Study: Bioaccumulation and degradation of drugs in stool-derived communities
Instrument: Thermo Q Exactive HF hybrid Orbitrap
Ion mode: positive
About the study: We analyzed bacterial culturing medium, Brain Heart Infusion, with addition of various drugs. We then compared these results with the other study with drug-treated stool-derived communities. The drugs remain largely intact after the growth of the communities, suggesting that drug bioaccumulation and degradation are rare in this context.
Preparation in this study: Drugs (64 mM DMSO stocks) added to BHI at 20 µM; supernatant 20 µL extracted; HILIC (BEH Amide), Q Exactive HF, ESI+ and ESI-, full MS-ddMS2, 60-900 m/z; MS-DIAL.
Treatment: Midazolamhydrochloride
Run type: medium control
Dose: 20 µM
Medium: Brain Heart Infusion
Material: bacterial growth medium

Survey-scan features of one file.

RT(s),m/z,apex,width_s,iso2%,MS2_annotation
20,214.090,1.0e8,2,4,
20,141.959,9.7e7,1,3,
20,146.980,8.4e7,1,-,
20,113.964,3.1e7,2,2,
20,114.092,1.8e7,1,-,
20,103.956,1.4e7,1,-,
20,97.969,1.3e7,1,-,
20,121.966,1.2e7,1,-,
20,145.985,7.6e6,1,46,
20,105.954,6.5e6,1,-,
20,139.963,5.8e6,2,-,
20,116.107,5.7e6,1,-,
20,123.964,5.4e6,1,-,
21,182.985,1.3e8,6,14,
21,287.889,3.1e7,2,8,
21,328.915,2.4e7,3,10,
21,159.969,2.1e7,2,4,
21,305.899,1.5e7,2,10,
21,118.086,8.0e6,1,-,
21,102.128,6.8e6,3,-,C6H16N+
21,163.133,8.2e6,13,-,
21,180.990,7.4e6,7,-,
21,186.981,6.8e6,6,-,
21,139.988,5.3e6,6,-,
21,589.397,2.1e7,2,10,C33H57N4OS2+
21,138.995,9.8e6,7,25,
22,385.245,6.9e7,2,8,C19H37N4S2+
23,110.020,1.7e7,5,-,
23,569.406,1.2e7,2,8,
23,351.235,5.9e6,2,-,
23,459.240,6.6e6,2,-,
24,431.209,6.0e6,2,10,
24,211.087,5.0e6,2,-,C13H11N2O+
24,199.112,9.7e6,2,-,
24,390.321,8.3e6,2,-,
25,432.238,3.2e7,2,5,
25,137.107,1.8e7,2,-,C8H13N2+
25,415.211,1.3e7,2,-,
25,362.290,9.9e6,2,-,
25,109.076,9.2e7,1,-,C6H9N2+
25,123.092,2.2e7,2,-,C7H11N2+
25,461.294,8.0e6,1,-,
25,149.117,7.3e6,1,-,
25,110.020,3.4e7,1,-,
25,352.095,1.3e7,2,-,
25,102.128,8.1e6,9,-,C6H16N+
25,84.081,7.6e6,2,-,
25,111.092,6.1e6,2,-,
25,154.990,5.2e6,7,-,
26,326.085,1.9e9,2,32,Midazolam; C18H13ClFN3 [M+H]+
26,211.144,6.8e7,2,-,
26,81.520,2.2e7,2,-,
26,328.915,2.0e7,2,15,
26,81.522,1.5e7,2,-,
26,287.889,1.1e7,3,8,
26,345.053,7.6e6,4,-,
26,60.045,7.3e6,3,-,
26,82.020,7.0e6,2,-,
26,305.899,5.6e6,3,-,
26,245.128,5.0e7,3,-,
26,229.100,2.1e7,3,-,
26,105.037,8.8e6,3,-,
26,156.102,7.5e6,6,-,C8H14NO2+
26,144.048,5.9e6,5,-,
27,110.060,1.0e7,1,-,C6H8NO+
27,152.071,7.3e6,7,-,C8H10NO2+
27,329.025,6.2e6,3,-,
27,165.102,1.1e7,3,-,C9H13N2O+
27,118.086,6.5e6,7,-,
28,153.102,1.2e7,6,-,C8H13N2O+
28,142.086,1.1e7,7,-,
28,74.097,7.6e6,1,-,
28,338.080,7.5e6,6,-,
28,141.959,1.5e7,5,-,
28,96.045,7.0e6,1,-,
28,74.097,6.4e6,2,-,
28,121.068,4.9e6,2,-,C5H13OS+
30,74.097,6.0e6,3,-,
30,197.128,2.7e7,8,-,
30,125.071,5.2e6,8,-,C6H9N2O+
30,197.001,5.0e6,2,-,
30,241.155,1.1e7,3,-,C12H21N2O3+
31,93.037,2.0e7,3,5,
31,110.020,1.1e7,3,-,
31,202.144,7.5e6,2,-,C10H20NO3+
31,139.087,3.4e7,5,-,C7H11N2O+
31,132.102,1.4e7,15,-,
31,98.512,6.2e6,4,-,
31,309.087,5.1e6,2,-,
32,195.113,1.2e7,3,-,C10H15N2O2+
32,227.139,8.3e6,3,-,C11H19N2O3+
32,118.086,7.2e6,27,-,
32,181.097,5.3e6,4,-,
32,79.022,3.6e7,1,-,
32,86.060,2.5e7,2,-,
32,430.201,1.2e7,2,3,C19H32N3O6S+
32,114.055,7.0e6,4,-,C5H8NO2+
33,100.076,1.0e8,4,-,
33,261.123,1.2e7,2,-,cyclo(tyrosyl-prolyl); C14H16N2O3 [M+H]+
33,361.048,5.4e6,2,-,
33,219.973,4.9e7,3,5,
33,178.946,1.6e7,3,-,
33,126.494,5.1e6,2,-,
33,135.499,4.9e6,3,-,
34,63.998,2.3e7,1,-,
34,79.022,4.1e9,1,-,
34,178.090,5.1e6,3,-,
35,144.988,2.4e7,5,-,
35,61.011,2.1e7,2,-,
35,254.965,5.7e6,6,-,
36,256.960,7.3e7,6,-,
36,80.021,5.4e7,3,-,
36,101.003,5.9e6,4,-,
36,79.022,5.6e9,3,6,
36,157.035,8.9e8,3,9,C4H13O2S2+
36,158.035,1.4e7,4,-,
36,63.998,2.9e7,6,-,
37,258.955,5.8e6,5,-,
38,79.022,5.7e9,4,-,
38,120.048,1.1e7,9,-,
39,123.055,9.9e7,4,-,Nicotinamide; C6H6N2O [M+H]+
39,183.113,6.3e6,6,-,C9H15N2O2+
39,273.950,6.1e6,4,-,
40,110.060,3.5e7,9,-,C6H8NO+
40,79.019,2.5e7,5,-,
41,261.123,1.9e7,4,-,cyclo(tyrosyl-prolyl); C14H16N2O3 [M+H]+
41,199.108,8.4e6,3,-,
41,167.082,6.0e6,3,-,C8H11N2O2+
41,169.097,7.7e6,5,-,C8H13N2O2+
41,218.139,6.2e6,5,-,C10H20NO4+
42,79.022,2.3e9,2,-,
42,80.025,4.6e7,2,-,
42,126.055,8.7e6,5,-,C6H8NO2+
43,86.060,3.2e7,3,-,
43,146.081,2.2e7,3,-,C6H12NO3+
43,155.082,8.0e6,4,-,
44,79.022,1.1e9,3,-,
44,80.021,7.5e6,3,-,
44,193.170,7.4e6,7,-,C12H21N2+
45,98.060,5.4e6,3,-,
46,169.076,5.0e6,3,-,
46,314.207,1.2e7,5,-,
46,98.060,6.7e6,2,-,
46,182.129,6.1e6,8,-,
47,179.154,1.4e7,6,-,
47,182.985,3.1e7,15,11,
47,140.071,9.9e6,7,-,C7H10NO2+
48,213.139,9.1e6,6,-,C14H17N2+
48,185.097,5.2e6,4,-,
49,165.139,2.6e7,6,-,C10H17N2+
49,141.959,8.7e6,16,5,
49,191.154,9.6e6,5,-,C12H19N2+
49,293.113,7.5e6,4,-,
49,74.097,5.0e6,10,-,
50,79.022,2.4e8,6,-,
51,199.123,1.1e7,6,-,C13H15N2+
51,185.092,8.6e6,5,-,
51,124.087,6.7e6,12,-,C6H10N3+
51,250.116,6.6e6,5,-,
51,157.097,6.5e6,5,-,C7H13N2O2+
52,298.097,8.6e7,6,4,5'-methylthioadenosine; C11H15N5O3S [M+H]+
52,211.108,1.3e7,6,-,C10H15N2O3+
52,228.134,6.2e7,6,1,C10H18N3O3+
53,151.123,3.6e7,6,-,C9H15N2+
53,213.123,6.3e6,10,-,C10H17N2O3+
54,243.134,9.3e6,5,-,C11H19N2O4+
54,262.119,5.7e6,7,-,C13H16N3O3+
55,185.107,1.1e7,6,-,C12H13N2+
56,79.022,8.6e7,2,-,
56,61.040,5.6e6,4,-,
57,183.092,6.2e6,4,-,
57,186.076,6.1e6,7,-,C8H12NO4+
57,220.118,6.6e7,4,1,pantothenic acid; C9H17NO5 [M+H]+
57,242.100,7.2e6,4,-,
57,88.112,5.1e6,6,-,
58,79.022,7.0e7,1,-,
58,124.087,7.2e6,5,-,C6H10N3+
58,79.022,7.5e7,5,-,
59,242.150,7.0e7,10,-,
59,411.260,2.2e7,8,3,C20H35N4O5+
59,225.123,1.3e7,10,-,C11H17N2O3+
59,124.087,7.3e6,2,-,C6H10N3+
59,199.108,3.6e7,7,-,C9H15N2O3+
59,132.102,2.1e7,13,-,C6H14NO2+
60,264.132,1.2e7,10,-,
60,255.006,5.0e6,6,13,
60,175.108,1.2e7,6,-,
60,86.097,6.6e6,16,-,
61,330.202,1.1e7,11,-,C15H28N3O5+
61,79.022,6.5e7,1,-,
62,185.092,1.1e7,8,-,C8H13N2O3+
62,79.022,6.6e7,7,-,
62,124.039,3.7e7,5,-,C6H6NO2+
63,214.119,1.3e7,6,-,C9H16N3O3+
63,215.139,5.0e6,9,6,
63,102.128,1.1e7,26,-,C6H16N+
63,427.255,9.1e6,10,-,C20H35N4O6+
63,118.086,6.3e6,15,-,
63,88.112,5.4e6,2,-,
64,227.103,3.7e7,4,1,
